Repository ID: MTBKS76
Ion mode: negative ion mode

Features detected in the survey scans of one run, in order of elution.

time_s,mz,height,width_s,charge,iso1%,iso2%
289,908.843,7.3e3,8,-,-,-
289,972.821,7.3e3,5,-,-,-
289,1023.828,6.8e3,7,-,-,-
289,623.891,6.6e3,11,2,91,-
289,771.876,6.6e3,12,-,-,-
289,1016.337,6.3e3,7,2,125,-
289,799.871,5.5e3,12,-,-,-
289,565.900,4.9e3,15,-,-,-
289,264.928,4.7e3,16,-,-,-
289,543.912,4.6e3,15,-,-,-
289,491.893,4.0e3,15,-,-,-
290,815.872,1.3e4,11,-,-,-
290,764.873,1.1e4,12,-,-,-
290,853.352,8.8e3,8,-,-,-
290,820.868,7.6e3,11,-,-,-
290,773.378,4.8e3,29,-,-,-
290,622.887,4.3e3,21,-,-,-
291,692.860,4.8e3,16,-,-,-
293,456.925,5.3e3,5,-,-,-
293,691.048,4.6e3,7,-,-,-
293,628.891,2.7e3,8,-,-,-
294,332.943,2.3e4,29,1,8,72
294,340.947,1.5e4,9,1,16,24
294,462.084,1.4e4,29,-,-,-
294,322.942,5.3e3,8,-,-,-
294,514.911,3.4e3,9,-,-,-
294,464.899,2.5e3,9,-,-,-
294,458.904,2.3e3,6,-,-,-
296,226.966,5.9e3,14,-,-,-
296,408.934,2.9e3,9,-,-,-
296,508.905,2.8e3,12,-,-,-
299,400.930,4.5e3,14,-,-,-
299,402.927,3.7e3,14,-,-,-
299,530.071,3.5e3,12,-,-,-
299,348.921,2.7e3,19,-,-,-
299,294.954,2.6e3,12,-,-,-
299,865.301,2.4e3,23,1,34,40
301,875.330,2.8e4,23,1,38,12
301,266.965,2.9e3,28,-,-,-
301,478.061,2.1e3,13,-,-,-
304,659.397,2.7e4,21,1,35,6
304,1145.694,2.7e4,21,1,68,24
304,218.962,2.0e4,26,-,-,-
304,884.784,1.0e4,11,2,65,-
304,394.109,9.3e3,21,1,20,-
304,416.091,7.4e3,18,-,-,-
304,288.947,5.6e3,19,-,-,-
304,264.968,4.7e3,19,-,-,-
304,568.073,4.4e3,18,1,27,67
304,943.319,3.6e3,18,1,37,-
304,727.384,3.0e3,18,-,-,-
304,697.215,2.6e3,16,-,-,-
304,380.129,2.5e3,16,-,-,-
304,438.933,2.3e3,16,-,-,-
304,590.055,2.3e3,13,-,-,-
304,837.748,2.3e3,13,-,-,-
307,348.103,2.3e4,20,1,16,4
307,803.758,1.4e4,11,2,63,-
307,220.959,1.3e4,26,1,9,15
307,996.353,4.4e3,11,2,80,-
307,207.060,3.0e3,13,-,-,-
307,1213.682,2.8e3,16,1,61,-
307,462.911,2.5e3,11,-,-,-
307,440.930,2.5e3,18,-,-,-
307,1099.688,2.3e3,18,1,58,-
310,722.731,7.9e3,11,-,-,-
310,354.938,2.2e3,18,-,-,-
312,413.027,1.4e4,12,-,-,-
312,286.950,8.6e3,21,-,-,-
314,323.029,9.6e3,7,-,-,-
314,162.954,3.1e3,23,-,-,-
314,248.961,2.3e3,6,-,-,-
316,724.924,2.8e4,7,-,-,-
316,606.076,2.7e4,7,-,-,-
316,854.892,2.6e4,5,-,-,-
316,432.858,2.5e4,5,-,-,-
316,348.896,2.3e4,7,-,-,-
316,668.769,2.2e4,8,-,-,-
316,549.054,2.0e4,7,-,-,-
316,752.731,2.0e4,5,-,-,-
316,584.808,1.9e4,7,-,-,-
316,196.947,1.8e4,7,-,-,-
316,602.779,1.5e4,14,-,-,-
316,302.924,7.9e3,7,-,-,-
316,282.907,5.6e3,11,-,-,-
319,624.710,2.6e4,8,-,-,-
319,690.700,2.2e4,5,-,-,-
319,814.564,2.0e4,7,-,-,-
319,606.738,1.8e4,8,-,-,-
319,774.662,1.8e4,7,-,-,-
319,540.748,1.6e4,7,-,-,-
319,432.806,1.6e4,7,-,-,-
319,858.623,1.6e4,7,-,-,-
319,860.623,1.1e4,7,-,-,-
319,1028.545,1.0e4,7,-,-,-
319,554.811,3.3e3,10,-,-,-
321,876.597,2.6e4,7,-,-,-
321,812.565,2.5e4,7,-,-,-
321,1128.481,1.7e4,7,-,-,-
321,1044.520,1.4e4,12,-,-,-
